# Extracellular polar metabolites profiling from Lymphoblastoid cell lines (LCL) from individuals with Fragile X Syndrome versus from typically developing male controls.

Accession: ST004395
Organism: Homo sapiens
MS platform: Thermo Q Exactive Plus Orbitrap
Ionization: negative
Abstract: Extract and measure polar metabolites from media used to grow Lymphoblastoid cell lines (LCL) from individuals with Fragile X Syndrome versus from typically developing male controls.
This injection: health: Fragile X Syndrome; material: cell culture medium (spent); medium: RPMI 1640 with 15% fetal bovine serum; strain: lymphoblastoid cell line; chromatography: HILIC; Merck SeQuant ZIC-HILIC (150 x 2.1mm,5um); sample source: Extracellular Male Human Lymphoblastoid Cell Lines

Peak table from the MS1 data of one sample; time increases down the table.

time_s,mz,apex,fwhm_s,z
419,360.130,5.2e4,10,1
420,78.958,4.4e4,7,-
421,113.023,2.1e5,7,-
421,146.024,5.5e4,20,-
421,137.071,4.4e4,14,-
423,80.915,3.3e5,4,-
423,135.044,2.0e5,32,-
423,162.959,6.6e4,9,-
423,261.978,5.8e4,13,-
423,123.044,5.6e4,60,-
423,219.175,5.5e4,50,-
423,239.003,4.6e4,14,-
424,132.029,9.5e4,16,-
424,134.912,5.3e4,10,-
424,160.892,5.1e4,13,-
425,136.890,3.0e5,6,-
425,82.953,9.7e4,39,-
425,74.992,5.6e4,6,-
425,276.987,5.6e4,13,-
425,199.098,4.3e4,16,-
426,315.093,1.7e5,10,1
426,293.049,5.5e4,10,-
426,288.109,4.3e4,13,-
427,75.007,4.1e5,14,-
427,242.960,1.0e5,14,-
427,176.057,8.3e4,23,-
427,180.077,7.0e4,6,-
427,219.088,6.6e4,6,-
427,132.039,6.5e4,6,-
427,112.050,5.8e4,20,-
427,214.109,5.7e4,6,-
427,322.083,3.5e5,14,-
428,94.003,1.5e5,11,-
428,76.003,1.5e5,7,-
428,153.016,1.1e5,13,-
428,193.072,1.1e5,32,-
428,176.046,1.1e5,7,-
428,176.082,9.7e4,6,-
428,104.024,7.5e4,6,-
428,170.046,7.1e4,6,-
428,100.003,6.4e4,22,-
428,146.046,6.0e4,6,-
428,115.014,5.6e4,6,-
428,95.060,5.6e4,13,-
428,149.054,5.4e4,13,-
428,149.082,5.0e4,6,-
428,189.041,4.7e4,9,-
428,141.029,4.5e4,6,-
428,172.954,4.5e4,6,-
429,234.955,6.9e4,12,-
430,261.984,2.0e5,13,-
430,189.002,8.7e4,12,-
430,176.071,6.7e4,14,-
430,136.998,5.4e4,9,-
430,116.034,5.2e4,10,-
430,303.058,5.1e4,7,-
431,182.031,1.6e5,19,-
431,304.978,1.2e5,10,1
431,115.002,8.1e4,13,-
431,256.059,7.1e4,12,-
431,200.067,7.0e4,13,-
431,279.053,6.0e4,13,-
431,110.999,5.9e4,23,-
431,231.005,4.5e4,7,-
432,255.822,5.5e4,7,-
433,266.946,3.4e5,7,-
433,142.916,1.7e5,19,-
433,137.034,1.7e5,20,-
433,141.018,1.6e5,17,-
433,179.843,1.5e5,9,-
433,181.841,1.1e5,9,-
433,94.036,5.1e4,7,-
433,208.934,4.8e4,6,-
434,136.897,2.9e5,7,-
434,89.020,1.4e5,11,-
434,72.992,9.3e4,20,-
434,112.050,4.9e4,6,-
434,74.992,4.5e4,6,-
434,357.031,6.6e4,10,-
436,97.028,2.2e5,14,-
436,95.012,1.8e5,19,-
436,83.012,1.8e5,17,-
436,140.918,1.7e5,19,-
436,224.979,1.4e5,10,-
436,268.929,8.3e4,10,-
436,164.038,7.8e4,14,-
436,262.984,4.9e4,10,-
436,336.960,4.9e4,10,-
436,233.154,4.7e4,4,-
436,270.927,6.4e4,10,-
437,111.007,2.4e5,16,-
437,159.029,2.1e5,17,-
437,215.043,1.3e5,7,-
437,178.814,1.3e5,19,-
437,162.030,8.8e4,10,-
437,369.110,8.6e4,23,-
437,199.073,8.3e4,9,-
437,167.012,8.2e4,6,-
437,205.035,8.0e4,10,-
437,182.046,7.4e4,7,-
